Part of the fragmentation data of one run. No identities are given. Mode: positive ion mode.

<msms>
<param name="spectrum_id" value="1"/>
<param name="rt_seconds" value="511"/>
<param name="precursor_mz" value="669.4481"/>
<peak_mz>197.007 666.477 666.503 666.737 667.093 667.417 667.507 667.947 669.449</peak_mz>
<i>45 28 36 26 28 90 125 29 999</i>
</msms>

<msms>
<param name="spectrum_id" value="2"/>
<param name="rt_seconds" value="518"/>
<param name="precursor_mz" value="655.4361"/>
<peak_mz>171.100 227.129 337.105 338.104 339.112 632.430 633.938 652.444 655.435</peak_mz>
<i>63 51 135 59 65 197 58 57 999</i>
</msms>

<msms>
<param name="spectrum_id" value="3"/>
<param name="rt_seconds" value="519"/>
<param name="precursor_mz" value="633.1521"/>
<peak_mz>285.012 355.067 356.075 357.067 629.464 630.456 630.489 631.418 631.473 633.153</peak_mz>
<i>19 14 16 40 12 17 15 19 21 999</i>
</msms>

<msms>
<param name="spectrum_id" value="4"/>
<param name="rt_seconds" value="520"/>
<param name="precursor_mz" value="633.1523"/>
<peak_mz>225.046 285.009 286.013 333.202 337.114 355.073 357.062 630.435 631.416 633.152</peak_mz>
<i>11 15 11 12 13 14 19 22 15 999</i>
</msms>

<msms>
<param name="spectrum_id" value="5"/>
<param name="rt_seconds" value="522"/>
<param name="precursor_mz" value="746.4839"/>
<peak_mz>743.555 744.509 746.480</peak_mz>
<i>58 70 999</i>
</msms>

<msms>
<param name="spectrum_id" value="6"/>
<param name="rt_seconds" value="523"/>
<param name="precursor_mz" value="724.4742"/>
<peak_mz>405.712 593.341 599.428 621.332 721.517 722.508 724.468</peak_mz>
<i>37 66 47 84 77 37 999</i>
</msms>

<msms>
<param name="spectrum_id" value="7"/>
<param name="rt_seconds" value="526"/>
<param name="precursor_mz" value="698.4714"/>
<peak_mz>695.537 698.471</peak_mz>
<i>59 999</i>
</msms>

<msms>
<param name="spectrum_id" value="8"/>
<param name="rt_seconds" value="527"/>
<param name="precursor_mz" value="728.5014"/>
<peak_mz>658.422 724.965 725.495 725.832 725.975 726.167 726.495 726.852 728.499</peak_mz>
<i>18 122 246 199 53 143 88 25 999</i>
</msms>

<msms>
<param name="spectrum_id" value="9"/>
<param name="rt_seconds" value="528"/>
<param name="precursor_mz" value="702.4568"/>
<peak_mz>117.087 337.108 365.136 698.977 699.477 699.977 700.487 702.455</peak_mz>
<i>76 73 60 120 301 348 200 999</i>
</msms>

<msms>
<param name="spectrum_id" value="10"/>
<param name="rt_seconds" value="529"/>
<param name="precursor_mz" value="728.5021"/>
<peak_mz>365.135 724.980 725.494 725.835 726.168 726.506 726.827 728.500</peak_mz>
<i>7 24 62 58 40 26 11 999</i>
</msms>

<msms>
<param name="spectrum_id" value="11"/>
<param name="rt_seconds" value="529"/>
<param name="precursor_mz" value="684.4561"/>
<peak_mz>157.121 533.378 661.464 661.961 680.939 681.449 684.456</peak_mz>
<i>27 28 37 42 257 244 999</i>
</msms>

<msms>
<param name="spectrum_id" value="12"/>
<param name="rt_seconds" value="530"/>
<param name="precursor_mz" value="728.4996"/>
<peak_mz>725.406 725.496 725.829 726.168 726.504 728.500</peak_mz>
<i>8 46 53 36 15 999</i>
</msms>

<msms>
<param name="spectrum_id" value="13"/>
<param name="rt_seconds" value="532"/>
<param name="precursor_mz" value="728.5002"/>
<peak_mz>337.103 338.111 725.500 725.831 726.168 726.499 728.500</peak_mz>
<i>33 7 32 35 21 17 999</i>
</msms>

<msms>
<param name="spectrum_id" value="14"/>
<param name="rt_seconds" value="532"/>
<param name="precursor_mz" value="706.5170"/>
<peak_mz>87.042 108.084 115.073 117.089 137.103 157.118 175.130 233.171 337.104 651.335</peak_mz>
<i>813 790 644 999 453 673 908 366 351 382</i>
</msms>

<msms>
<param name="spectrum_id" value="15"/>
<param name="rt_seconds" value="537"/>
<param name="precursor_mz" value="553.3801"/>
<peak_mz>550.631 551.633 553.382</peak_mz>
<i>533 224 999</i>
</msms>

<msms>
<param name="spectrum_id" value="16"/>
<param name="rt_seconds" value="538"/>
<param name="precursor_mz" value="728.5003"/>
<peak_mz>337.101 338.105 725.499 725.833 726.170 726.500 726.836 727.000 728.499</peak_mz>
<i>53 20 462 404 369 218 127 40 999</i>
</msms>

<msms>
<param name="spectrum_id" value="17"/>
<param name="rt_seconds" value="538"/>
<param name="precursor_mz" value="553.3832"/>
<peak_mz>280.262 298.349 550.630 551.366 551.632 553.382</peak_mz>
<i>27 32 480 34 205 999</i>
</msms>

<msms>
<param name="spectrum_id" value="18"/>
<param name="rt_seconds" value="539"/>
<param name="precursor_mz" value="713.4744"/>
<peak_mz>115.073 175.131 186.122 233.166 447.293 690.471 690.976 710.469 711.552 713.476</peak_mz>
<i>44 60 63 38 39 61 45 40 39 999</i>
</msms>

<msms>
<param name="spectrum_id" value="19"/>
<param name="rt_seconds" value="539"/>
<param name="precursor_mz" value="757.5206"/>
<peak_mz>755.571 757.519</peak_mz>
<i>31 999</i>
</msms>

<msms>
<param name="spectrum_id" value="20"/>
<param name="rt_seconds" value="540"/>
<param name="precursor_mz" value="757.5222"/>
<peak_mz>337.108 754.559 755.563 757.523</peak_mz>
<i>13 13 24 999</i>
</msms>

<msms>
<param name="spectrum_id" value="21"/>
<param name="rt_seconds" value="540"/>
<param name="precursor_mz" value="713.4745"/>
<peak_mz>71.084 108.086 115.072 137.105 505.328 554.375 690.477 690.977 711.553 713.476</peak_mz>
<i>31 43 32 34 44 32 42 55 34 999</i>
</msms>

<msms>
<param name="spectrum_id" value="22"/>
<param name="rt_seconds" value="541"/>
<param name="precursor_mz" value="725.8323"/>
<peak_mz>521.271 593.253 611.274 667.335 668.336 723.322 723.394 723.512 725.830</peak_mz>
<i>59 49 106 239 161 42 776 57 999</i>
</msms>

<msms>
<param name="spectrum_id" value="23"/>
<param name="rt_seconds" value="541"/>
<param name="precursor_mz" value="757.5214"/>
<peak_mz>749.697 754.545 755.556 755.598 757.521</peak_mz>
<i>6 6 9 7 999</i>
</msms>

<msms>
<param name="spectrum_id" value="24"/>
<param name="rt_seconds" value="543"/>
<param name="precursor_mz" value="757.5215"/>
<peak_mz>756.512 757.013 757.337 757.521 757.916</peak_mz>
<i>33 18 6 999 8</i>
</msms>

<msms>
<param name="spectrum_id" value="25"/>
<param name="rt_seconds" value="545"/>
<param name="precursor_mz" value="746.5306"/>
<peak_mz>117.089 175.131 313.198 389.251 447.292 505.335 563.381 621.419 679.466 737.503</peak_mz>
<i>918 588 377 819 999 731 715 658 550 388</i>
</msms>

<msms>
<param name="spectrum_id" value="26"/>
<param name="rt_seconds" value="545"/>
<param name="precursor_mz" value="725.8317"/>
<peak_mz>337.095 365.135 722.497 723.523 725.834</peak_mz>
<i>33 30 64 54 999</i>
</msms>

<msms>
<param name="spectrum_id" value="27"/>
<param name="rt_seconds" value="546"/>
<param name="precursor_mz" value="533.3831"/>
<peak_mz>318.795 336.806 363.791 381.804 408.787 453.787 531.389 533.382</peak_mz>
<i>90 35 53 29 63 31 121 999</i>
</msms>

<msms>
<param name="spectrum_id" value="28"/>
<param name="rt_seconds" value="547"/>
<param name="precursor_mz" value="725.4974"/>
<peak_mz>722.529 723.471 723.534 725.497</peak_mz>
<i>89 37 60 999</i>
</msms>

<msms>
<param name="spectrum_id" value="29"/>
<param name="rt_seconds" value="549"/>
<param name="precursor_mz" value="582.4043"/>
<peak_mz>80.946 284.813 582.405</peak_mz>
<i>45 36 999</i>
</msms>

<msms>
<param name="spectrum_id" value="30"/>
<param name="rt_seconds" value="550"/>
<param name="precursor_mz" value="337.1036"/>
<peak_mz>135.116 218.864 337.105</peak_mz>
<i>151 194 999</i>
</msms>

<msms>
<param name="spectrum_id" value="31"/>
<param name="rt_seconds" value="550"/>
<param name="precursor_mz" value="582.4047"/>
<peak_mz>558.021 582.404</peak_mz>
<i>30 999</i>
</msms>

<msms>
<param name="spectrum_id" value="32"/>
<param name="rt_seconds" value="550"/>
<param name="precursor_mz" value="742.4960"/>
<peak_mz>115.074 117.089 387.231 389.252 445.278 447.290 503.319 563.368 739.568 742.496</peak_mz>
<i>72 60 74 107 92 56 54 57 57 999</i>
</msms>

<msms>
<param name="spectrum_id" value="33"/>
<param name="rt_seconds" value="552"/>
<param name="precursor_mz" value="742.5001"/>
<peak_mz>505.335 563.384 719.494 719.991 739.573 742.497</peak_mz>
<i>29 21 74 31 52 999</i>
</msms>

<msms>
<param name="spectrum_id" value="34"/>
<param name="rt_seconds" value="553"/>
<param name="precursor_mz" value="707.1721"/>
<peak_mz>223.066 225.061 281.050 343.019 355.064 357.069 361.029 365.136 431.089 707.172</peak_mz>
<i>17 9 10 9 15 18 9 26 9 999</i>
</msms>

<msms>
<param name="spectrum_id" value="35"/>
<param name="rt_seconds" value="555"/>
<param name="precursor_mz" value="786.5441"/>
<peak_mz>186.119 284.809 783.587 784.597 786.542</peak_mz>
<i>5 6 8 6 999</i>
</msms>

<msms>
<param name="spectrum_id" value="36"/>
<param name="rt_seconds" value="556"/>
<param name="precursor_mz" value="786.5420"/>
<peak_mz>785.534 785.618 786.039 786.404 786.543</peak_mz>
<i>46 13 35 7 999</i>
</msms>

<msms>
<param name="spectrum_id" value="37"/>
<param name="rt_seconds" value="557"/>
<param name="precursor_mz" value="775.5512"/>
<peak_mz>117.089 175.131 331.208 389.251 447.290 505.337 563.376 621.419 679.461 737.507</peak_mz>
<i>999 681 465 669 933 839 669 635 422 502</i>
</msms>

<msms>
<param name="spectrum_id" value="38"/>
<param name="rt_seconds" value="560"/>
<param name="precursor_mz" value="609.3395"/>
<peak_mz>423.364 607.326 607.438 609.342</peak_mz>
<i>26 416 26 999</i>
</msms>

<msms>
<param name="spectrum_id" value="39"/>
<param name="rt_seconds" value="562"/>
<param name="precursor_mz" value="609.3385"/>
<peak_mz>90.977 607.323 607.425 607.461 609.340</peak_mz>
<i>33 351 34 33 999</i>
</msms>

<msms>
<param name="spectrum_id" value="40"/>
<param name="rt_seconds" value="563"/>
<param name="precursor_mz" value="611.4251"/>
<peak_mz>231.198 608.333 609.339 611.425</peak_mz>
<i>15 23 234 999</i>
</msms>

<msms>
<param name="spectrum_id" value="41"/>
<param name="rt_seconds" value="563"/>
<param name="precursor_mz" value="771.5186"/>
<peak_mz>115.073 117.088 387.235 389.252 447.296 505.342 563.378 621.417 679.463 771.519</peak_mz>
<i>57 69 37 63 59 55 51 39 58 999</i>
</msms>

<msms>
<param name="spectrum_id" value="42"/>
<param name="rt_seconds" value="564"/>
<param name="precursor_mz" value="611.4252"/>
<peak_mz>608.326 609.339 611.425</peak_mz>
<i>22 151 999</i>
</msms>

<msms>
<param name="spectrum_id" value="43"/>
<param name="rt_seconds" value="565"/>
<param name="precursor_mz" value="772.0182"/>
<peak_mz>115.072 117.088 157.101 186.125 197.115 505.335 621.416 769.578 770.516 772.020</peak_mz>
<i>81 33 30 26 29 42 48 28 91 999</i>
</msms>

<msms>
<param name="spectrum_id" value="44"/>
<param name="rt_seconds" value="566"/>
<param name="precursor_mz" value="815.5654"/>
<peak_mz>337.099 815.562</peak_mz>
<i>19 999</i>
</msms>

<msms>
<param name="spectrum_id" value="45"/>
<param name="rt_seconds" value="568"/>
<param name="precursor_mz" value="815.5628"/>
<peak_mz>117.956 190.903 813.640 815.564</peak_mz>
<i>8 7 5 999</i>
</msms>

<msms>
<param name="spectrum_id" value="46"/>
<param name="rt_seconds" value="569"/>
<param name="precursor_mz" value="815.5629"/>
<peak_mz>814.555 815.058 815.563 815.873</peak_mz>
<i>60 53 999 6</i>
</msms>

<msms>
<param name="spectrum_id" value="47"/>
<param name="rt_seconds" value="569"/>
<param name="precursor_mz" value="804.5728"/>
<peak_mz>117.089 175.132 186.121 331.208 389.250 447.293 505.337 563.378 621.417 679.462</peak_mz>
<i>882 505 494 500 999 941 919 754 657 718</i>
</msms>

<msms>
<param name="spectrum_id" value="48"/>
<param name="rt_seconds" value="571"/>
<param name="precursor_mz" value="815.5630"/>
<peak_mz>814.556 815.055 815.563</peak_mz>
<i>78 75 999</i>
</msms>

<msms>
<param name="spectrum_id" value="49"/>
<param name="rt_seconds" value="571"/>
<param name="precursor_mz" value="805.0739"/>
<peak_mz>117.090 175.131 389.251 447.293 505.333 563.375 621.422 679.464 737.505 795.551</peak_mz>
<i>671 677 966 999 750 656 689 599 539 516</i>
</msms>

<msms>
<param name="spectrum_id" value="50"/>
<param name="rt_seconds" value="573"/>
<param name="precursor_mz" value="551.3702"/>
<peak_mz>232.114 551.370</peak_mz>
<i>47 999</i>
</msms>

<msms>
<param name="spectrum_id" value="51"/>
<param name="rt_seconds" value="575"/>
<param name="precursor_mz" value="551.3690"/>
<peak_mz>247.046 249.061 549.409 551.370</peak_mz>
<i>108 76 113 999</i>
</msms>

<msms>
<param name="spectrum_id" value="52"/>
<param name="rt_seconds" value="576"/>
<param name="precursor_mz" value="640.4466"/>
<peak_mz>637.444 640.445</peak_mz>
<i>19 999</i>
</msms>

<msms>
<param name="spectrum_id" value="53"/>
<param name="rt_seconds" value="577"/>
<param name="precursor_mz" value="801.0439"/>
<peak_mz>186.122 313.195 389.249 447.294 505.334 563.374 621.422 679.462 795.548 801.041</peak_mz>
<i>118 82 142 134 85 124 134 139 91 999</i>
</msms>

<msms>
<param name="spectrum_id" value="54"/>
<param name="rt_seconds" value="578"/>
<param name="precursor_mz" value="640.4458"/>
<peak_mz>117.957 184.890 190.898 637.499 640.446</peak_mz>
<i>15 12 11 13 999</i>
</msms>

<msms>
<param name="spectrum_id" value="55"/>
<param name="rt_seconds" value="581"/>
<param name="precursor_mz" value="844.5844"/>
<peak_mz>80.944 117.090 337.097 342.766 843.054 844.585</peak_mz>
<i>6 10 7 6 7 999</i>
</msms>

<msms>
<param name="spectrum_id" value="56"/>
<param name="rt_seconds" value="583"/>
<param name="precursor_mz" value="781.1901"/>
<peak_mz>223.062 281.048 341.017 355.069 356.070 357.067 359.028 361.024 371.100 781.189</peak_mz>
<i>33 25 18 56 40 57 18 35 18 999</i>
</msms>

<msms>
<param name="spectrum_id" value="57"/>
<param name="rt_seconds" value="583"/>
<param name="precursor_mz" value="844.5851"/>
<peak_mz>99.083 337.101 844.583</peak_mz>
<i>6 7 999</i>
</msms>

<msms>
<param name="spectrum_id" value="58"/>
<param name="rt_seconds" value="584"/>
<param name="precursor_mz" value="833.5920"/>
<peak_mz>117.089 175.131 389.249 447.294 505.335 563.378 621.423 679.461 737.508 795.544</peak_mz>
<i>999 498 775 948 658 583 533 513 494 420</i>
</msms>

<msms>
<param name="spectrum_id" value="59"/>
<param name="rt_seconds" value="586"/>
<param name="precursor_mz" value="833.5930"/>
<peak_mz>117.089 175.131 186.122 389.251 447.292 505.334 563.376 621.422 679.462 737.504</peak_mz>
<i>999 797 800 822 923 719 867 686 923 862</i>
</msms>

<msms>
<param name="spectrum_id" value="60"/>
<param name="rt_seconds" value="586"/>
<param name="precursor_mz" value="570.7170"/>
<peak_mz>115.960 175.071 191.015 203.088 247.045 249.063 337.102 365.144 447.286 570.717</peak_mz>
<i>27 31 22 22 23 41 23 22 27 999</i>
</msms>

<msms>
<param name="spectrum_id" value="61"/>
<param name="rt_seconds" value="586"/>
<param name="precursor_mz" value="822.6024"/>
<peak_mz>87.042 99.078 108.084 115.074 117.089 137.104 157.121 166.126 175.130 233.174</peak_mz>
<i>250 430 655 425 986 292 451 386 999 396</i>
</msms>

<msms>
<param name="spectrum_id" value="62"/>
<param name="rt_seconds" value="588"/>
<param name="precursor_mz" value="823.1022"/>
<peak_mz>87.042 99.079 101.094 108.085 115.075 117.088 137.105 157.119 175.131 233.172</peak_mz>
<i>351 245 147 736 481 999 405 227 819 477</i>
</msms>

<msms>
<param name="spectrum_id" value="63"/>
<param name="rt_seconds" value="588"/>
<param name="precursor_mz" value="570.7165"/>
<peak_mz>119.953 175.068 203.087 249.049 261.133 389.249 570.717</peak_mz>
<i>35 34 28 35 56 35 999</i>
</msms>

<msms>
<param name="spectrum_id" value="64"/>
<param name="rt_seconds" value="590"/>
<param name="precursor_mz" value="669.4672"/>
<peak_mz>99.078 107.964 337.104 341.013 666.205 666.462 666.700 669.468</peak_mz>
<i>22 18 19 30 29 20 21 999</i>
</msms>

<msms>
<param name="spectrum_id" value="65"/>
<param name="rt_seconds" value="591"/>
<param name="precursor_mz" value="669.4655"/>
<peak_mz>115.961 284.812 337.104 666.203 669.466</peak_mz>
<i>16 21 14 21 999</i>
</msms>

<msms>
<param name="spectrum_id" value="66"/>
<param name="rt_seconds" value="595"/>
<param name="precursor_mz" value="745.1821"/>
<peak_mz>337.101 743.572 745.180</peak_mz>
<i>44 72 999</i>
</msms>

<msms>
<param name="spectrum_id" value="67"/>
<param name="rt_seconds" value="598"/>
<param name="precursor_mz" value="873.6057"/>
<peak_mz>115.963 117.089 157.103 190.900 233.174 337.098 447.286 467.811 621.416 873.604</peak_mz>
<i>6 6 6 8 6 7 6 5 7 999</i>
</msms>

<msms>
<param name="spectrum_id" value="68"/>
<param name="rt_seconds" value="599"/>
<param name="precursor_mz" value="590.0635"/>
<peak_mz>117.959 174.071 177.123 207.101 249.061 251.062 262.130 365.140 505.339 590.065</peak_mz>
<i>22 24 17 14 24 19 18 20 23 999</i>
</msms>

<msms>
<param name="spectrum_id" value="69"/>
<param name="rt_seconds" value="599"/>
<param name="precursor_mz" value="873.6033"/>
<peak_mz>157.101 190.897 389.253 873.605</peak_mz>
<i>6 12 7 999</i>
</msms>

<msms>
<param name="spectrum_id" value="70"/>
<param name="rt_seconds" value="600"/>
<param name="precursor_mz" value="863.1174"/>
<peak_mz>117.089 157.100 175.130 389.249 447.291 505.333 563.376 621.418 679.464 737.505</peak_mz>
<i>926 574 708 999 803 830 748 785 932 578</i>
</msms>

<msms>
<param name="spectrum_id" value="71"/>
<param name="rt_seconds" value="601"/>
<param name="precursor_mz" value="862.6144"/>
<peak_mz>117.090 157.119 175.130 186.122 389.248 447.293 505.335 563.376 621.419 679.458</peak_mz>
<i>810 461 751 503 729 999 739 550 595 554</i>
</msms>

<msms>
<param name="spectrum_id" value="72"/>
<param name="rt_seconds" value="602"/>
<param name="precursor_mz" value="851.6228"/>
<peak_mz>87.041 99.078 108.084 115.073 117.089 137.104 157.121 175.131 233.172 367.270</peak_mz>
<i>239 364 703 492 999 300 374 717 481 161</i>
</msms>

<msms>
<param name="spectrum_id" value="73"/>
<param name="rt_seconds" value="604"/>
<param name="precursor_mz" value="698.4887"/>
<peak_mz>115.963 117.956 365.135 695.466 698.486</peak_mz>
<i>41 28 23 31 999</i>
</msms>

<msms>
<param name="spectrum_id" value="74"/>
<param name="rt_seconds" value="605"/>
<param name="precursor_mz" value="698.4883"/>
<peak_mz>115.964 698.487</peak_mz>
<i>14 999</i>
</msms>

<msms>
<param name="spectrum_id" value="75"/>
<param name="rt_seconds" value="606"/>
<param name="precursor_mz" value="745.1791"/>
<peak_mz>99.078 745.177</peak_mz>
<i>34 999</i>
</msms>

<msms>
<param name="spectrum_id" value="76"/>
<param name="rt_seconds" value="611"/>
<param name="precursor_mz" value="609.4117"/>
<peak_mz>117.090 203.089 355.071 607.322 609.413</peak_mz>
<i>25 40 34 151 999</i>
</msms>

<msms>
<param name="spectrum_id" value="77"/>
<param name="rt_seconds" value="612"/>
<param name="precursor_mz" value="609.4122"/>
<peak_mz>154.055 174.071 223.061 249.062 305.091 310.310 355.064 597.312 607.325 609.412</peak_mz>
<i>16 26 19 20 17 23 39 16 70 999</i>
</msms>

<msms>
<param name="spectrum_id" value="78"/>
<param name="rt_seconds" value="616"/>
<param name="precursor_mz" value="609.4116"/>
<peak_mz>155.077 174.069 203.091 233.111 247.048 249.061 355.076 447.294 607.327 609.411</peak_mz>
<i>13 30 23 13 16 16 14 12 111 999</i>
</msms>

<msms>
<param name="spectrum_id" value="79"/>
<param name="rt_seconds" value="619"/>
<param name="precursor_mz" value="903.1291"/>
<peak_mz>389.249 854.599 900.953 901.622 903.129</peak_mz>
<i>10 8 7 28 999</i>
</msms>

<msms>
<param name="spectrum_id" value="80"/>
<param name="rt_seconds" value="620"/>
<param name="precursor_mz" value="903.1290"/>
<peak_mz>115.962 447.307 623.438 679.482 901.621 903.129</peak_mz>
<i>11 11 11 9 28 999</i>
</msms>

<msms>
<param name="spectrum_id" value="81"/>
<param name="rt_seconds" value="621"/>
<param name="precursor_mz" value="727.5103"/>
<peak_mz>117.090 117.957 175.129 233.172 685.431 727.509</peak_mz>
<i>37 40 27 20 46 999</i>
</msms>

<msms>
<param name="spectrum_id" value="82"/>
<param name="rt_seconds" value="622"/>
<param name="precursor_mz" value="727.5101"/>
<peak_mz>108.085 115.073 115.959 727.509</peak_mz>
<i>41 29 25 999</i>
</msms>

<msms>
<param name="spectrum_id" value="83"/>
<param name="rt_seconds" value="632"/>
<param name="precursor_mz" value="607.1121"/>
<peak_mz>87.042 99.077 108.085 115.073 115.964 117.089 157.119 175.131 233.171 605.415</peak_mz>
<i>323 326 367 409 252 999 357 443 236 212</i>
</msms>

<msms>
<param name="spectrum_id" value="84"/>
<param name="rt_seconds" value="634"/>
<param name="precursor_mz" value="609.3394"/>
<peak_mz>87.043 108.084 115.074 117.090 118.092 157.119 175.131 389.250 607.324 609.339</peak_mz>
<i>82 73 99 193 58 44 102 51 302 999</i>
</msms>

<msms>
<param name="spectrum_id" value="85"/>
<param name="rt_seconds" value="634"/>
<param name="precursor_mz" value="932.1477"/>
<peak_mz>99.080 117.089 117.956 563.372 932.152</peak_mz>
<i>22 20 15 13 999</i>
</msms>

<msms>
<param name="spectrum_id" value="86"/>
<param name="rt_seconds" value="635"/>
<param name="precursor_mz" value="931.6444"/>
<peak_mz>186.124 245.160 331.208 679.475 931.647</peak_mz>
<i>14 17 15 16 999</i>
</msms>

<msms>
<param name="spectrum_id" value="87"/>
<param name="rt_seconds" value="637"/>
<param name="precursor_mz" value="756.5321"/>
<peak_mz>99.078 115.962 371.232 380.240 389.255 438.290 467.310 496.331 525.354 756.530</peak_mz>
<i>37 31 33 35 38 31 62 44 28 999</i>
</msms>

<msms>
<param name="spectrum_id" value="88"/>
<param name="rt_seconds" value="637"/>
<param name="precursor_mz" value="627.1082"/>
<peak_mz>117.959 261.135 477.996 478.990 540.003 542.012 597.318 623.026 624.034 625.036</peak_mz>
<i>34 34 39 31 31 147 30 61 999 138</i>
</msms>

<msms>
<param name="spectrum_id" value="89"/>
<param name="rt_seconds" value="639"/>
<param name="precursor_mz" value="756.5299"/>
<peak_mz>117.089 337.104 380.239 409.270 438.283 438.790 468.311 496.832 525.352 756.529</peak_mz>
<i>52 27 27 79 32 33 27 36 60 999</i>
</msms>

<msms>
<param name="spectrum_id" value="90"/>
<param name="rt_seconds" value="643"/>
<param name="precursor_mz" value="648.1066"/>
<peak_mz>115.963 117.962 231.113 337.103 338.111 409.267 621.417 648.107</peak_mz>
<i>70 30 26 421 58 25 23 999</i>
</msms>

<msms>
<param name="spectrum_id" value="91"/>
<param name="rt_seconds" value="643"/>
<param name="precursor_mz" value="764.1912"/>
<peak_mz>117.956 247.042 467.306 764.190</peak_mz>
<i>46 42 43 999</i>
</msms>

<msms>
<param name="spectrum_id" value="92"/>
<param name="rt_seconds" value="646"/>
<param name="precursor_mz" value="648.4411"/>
<peak_mz>115.962 119.955 223.063 247.046 337.106 338.108 389.262 438.286 563.378 648.441</peak_mz>
<i>21 10 13 10 134 13 10 11 15 999</i>
</msms>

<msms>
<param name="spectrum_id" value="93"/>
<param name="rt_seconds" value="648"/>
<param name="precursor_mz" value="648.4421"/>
<peak_mz>307.104 337.103 338.104 365.147 389.249 409.266 447.294 467.309 467.815 648.441</peak_mz>
<i>12 60 12 8 13 9 13 8 8 999</i>
</msms>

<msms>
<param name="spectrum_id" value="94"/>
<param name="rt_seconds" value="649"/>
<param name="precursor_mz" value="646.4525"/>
<peak_mz>115.963 117.088 117.957 155.075 174.069 337.101 438.282 447.298 505.337 563.372</peak_mz>
<i>234 185 171 220 514 999 218 259 234 313</i>
</msms>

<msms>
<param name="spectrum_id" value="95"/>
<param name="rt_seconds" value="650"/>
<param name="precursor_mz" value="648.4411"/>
<peak_mz>115.963 247.047 337.101 338.108 389.253 438.285 447.294 496.326 505.333 648.441</peak_mz>
<i>7 6 42 7 9 8 7 9 10 999</i>
</msms>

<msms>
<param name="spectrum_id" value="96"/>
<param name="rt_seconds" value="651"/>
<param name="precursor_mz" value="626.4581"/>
<peak_mz>476.999 477.992 478.994 540.011 541.008 542.007 559.018 622.031 623.032 624.036</peak_mz>
<i>26 26 43 28 113 38 32 30 999 277</i>
</msms>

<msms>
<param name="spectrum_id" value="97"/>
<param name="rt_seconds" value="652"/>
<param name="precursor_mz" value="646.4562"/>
<peak_mz>115.963 117.088 157.121 175.131 337.101 389.250 447.293 467.304 496.327 621.415</peak_mz>
<i>591 631 402 528 999 571 803 402 411 349</i>
</msms>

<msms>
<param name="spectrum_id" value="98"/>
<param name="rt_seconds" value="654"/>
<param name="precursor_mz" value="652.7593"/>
<peak_mz>337.105 338.106 505.339 563.370 621.418 648.776 649.108 649.444 649.779 652.764</peak_mz>
<i>746 125 113 106 148 104 893 999 439 185</i>
</msms>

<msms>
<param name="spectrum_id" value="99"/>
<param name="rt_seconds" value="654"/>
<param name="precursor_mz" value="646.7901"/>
<peak_mz>175.134 233.111 331.206 337.103 380.241 389.248 438.291 447.295 496.330 621.418</peak_mz>
<i>215 181 249 999 183 264 188 175 214 291</i>
</msms>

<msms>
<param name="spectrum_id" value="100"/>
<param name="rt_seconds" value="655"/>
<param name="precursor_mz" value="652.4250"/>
<peak_mz>115.961 337.104 338.103 563.380 648.443 648.774 649.110 649.445 649.780 650.116</peak_mz>
<i>36 310 59 35 79 661 999 458 149 81</i>
</msms>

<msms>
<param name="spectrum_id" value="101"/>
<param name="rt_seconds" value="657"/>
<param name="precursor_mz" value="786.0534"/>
<peak_mz>115.963 764.527 782.867 783.191 783.541 783.875 784.199 784.529 786.053</peak_mz>
<i>63 40 77 72 60 59 45 46 999</i>
</msms>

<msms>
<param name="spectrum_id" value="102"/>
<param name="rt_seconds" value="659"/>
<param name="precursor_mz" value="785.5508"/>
<peak_mz>667.444 723.944 764.861 782.197 783.190 783.537 783.868 785.553</peak_mz>
<i>35 26 55 58 107 64 83 999</i>
</msms>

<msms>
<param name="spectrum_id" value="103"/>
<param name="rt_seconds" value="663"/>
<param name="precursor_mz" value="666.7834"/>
<peak_mz>117.958 389.247 409.270 648.437 663.465 664.464 666.784</peak_mz>
<i>48 50 46 52 60 57 999</i>
</msms>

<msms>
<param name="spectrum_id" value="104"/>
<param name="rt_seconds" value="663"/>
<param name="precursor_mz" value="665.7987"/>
<peak_mz>115.962 117.087 117.961 186.122 365.139 409.260 621.415 663.464</peak_mz>
<i>395 261 417 239 258 211 211 999</i>
</msms>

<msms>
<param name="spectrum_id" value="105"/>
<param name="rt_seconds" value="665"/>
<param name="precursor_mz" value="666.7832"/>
<peak_mz>115.962 119.956 337.103 351.222 438.284 447.282 621.412 648.104 663.462 666.782</peak_mz>
<i>45 50 54 64 53 45 46 55 71 999</i>
</msms>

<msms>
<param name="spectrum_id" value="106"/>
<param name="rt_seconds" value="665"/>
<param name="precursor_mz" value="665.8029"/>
<peak_mz>381.246 389.248 409.272 438.778 447.289 467.307 662.536 663.459 664.252</peak_mz>
<i>453 395 400 439 804 750 497 999 424</i>
</msms>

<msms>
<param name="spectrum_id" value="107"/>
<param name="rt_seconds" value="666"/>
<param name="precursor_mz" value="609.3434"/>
<peak_mz>607.321 609.341</peak_mz>
<i>261 999</i>
</msms>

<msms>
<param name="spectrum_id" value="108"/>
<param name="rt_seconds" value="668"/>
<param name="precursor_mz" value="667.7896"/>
<peak_mz>447.288 667.789</peak_mz>
<i>5 999</i>
</msms>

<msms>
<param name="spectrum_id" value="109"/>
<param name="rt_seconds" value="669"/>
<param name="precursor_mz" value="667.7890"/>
<peak_mz>666.784 667.114 667.455 667.789 668.124</peak_mz>
<i>15 15 921 999 625</i>
</msms>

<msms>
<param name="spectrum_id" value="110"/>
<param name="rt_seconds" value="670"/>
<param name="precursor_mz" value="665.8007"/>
<peak_mz>331.208 380.251 389.249 467.307 467.816 505.337 525.357 559.522 662.563 663.463</peak_mz>
<i>413 410 429 438 391 359 511 397 366 999</i>
</msms>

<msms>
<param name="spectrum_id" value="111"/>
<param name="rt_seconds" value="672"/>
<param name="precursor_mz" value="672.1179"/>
<peak_mz>621.416 667.787 668.124 668.458 668.791 669.127 669.456 669.789 670.452 672.114</peak_mz>
<i>27 49 210 999 906 431 103 45 26 118</i>
</msms>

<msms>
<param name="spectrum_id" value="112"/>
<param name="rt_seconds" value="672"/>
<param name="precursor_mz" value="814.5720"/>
<peak_mz>667.444 667.794 668.128 814.573</peak_mz>
<i>85 141 68 999</i>
</msms>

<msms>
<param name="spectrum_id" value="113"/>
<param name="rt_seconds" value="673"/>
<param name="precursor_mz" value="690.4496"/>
<peak_mz>667.452 667.787 668.125 668.461 668.786 686.437 686.796 687.132 687.446 688.452</peak_mz>
<i>571 834 555 343 99 53 112 144 999 278</i>
</msms>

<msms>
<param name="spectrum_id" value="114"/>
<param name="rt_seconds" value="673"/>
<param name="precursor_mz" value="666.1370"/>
<peak_mz>409.261 439.204 440.201 495.265 496.267 551.326 552.326 607.387 608.389 663.461</peak_mz>
<i>111 299 109 999 307 717 174 298 199 160</i>
</msms>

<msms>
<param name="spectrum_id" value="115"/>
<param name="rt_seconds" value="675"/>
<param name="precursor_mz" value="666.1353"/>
<peak_mz>175.132 380.245 383.145 439.203 495.266 496.264 551.329 552.337 607.393 663.460</peak_mz>
<i>225 201 210 545 999 634 595 327 457 332</i>
</msms>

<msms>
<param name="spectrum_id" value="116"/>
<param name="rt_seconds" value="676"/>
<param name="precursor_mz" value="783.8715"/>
<peak_mz>226.958 667.452 667.784 668.132 764.186 781.185 782.197 783.874</peak_mz>
<i>34 147 75 52 56 51 35 999</i>
</msms>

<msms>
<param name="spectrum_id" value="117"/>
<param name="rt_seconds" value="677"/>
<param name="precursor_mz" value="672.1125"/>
<peak_mz>365.134 667.782 668.125 668.455 668.793 668.963 669.128 669.466 669.783 672.108</peak_mz>
<i>48 46 166 999 977 40 454 173 36 67</i>
</msms>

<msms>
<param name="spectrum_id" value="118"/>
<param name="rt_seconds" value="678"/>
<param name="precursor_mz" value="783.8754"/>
<peak_mz>129.983 337.106 667.454 667.792 668.129 764.200 781.195 782.190 783.874</peak_mz>
<i>49 66 53 36 32 46 53 61 999</i>
</msms>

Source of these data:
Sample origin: Homo sapiens
Mass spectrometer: maXis
Treatment: before probiotic supplement
Method: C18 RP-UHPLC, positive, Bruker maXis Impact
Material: rectal swab
Clinical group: pregnant
Dataset: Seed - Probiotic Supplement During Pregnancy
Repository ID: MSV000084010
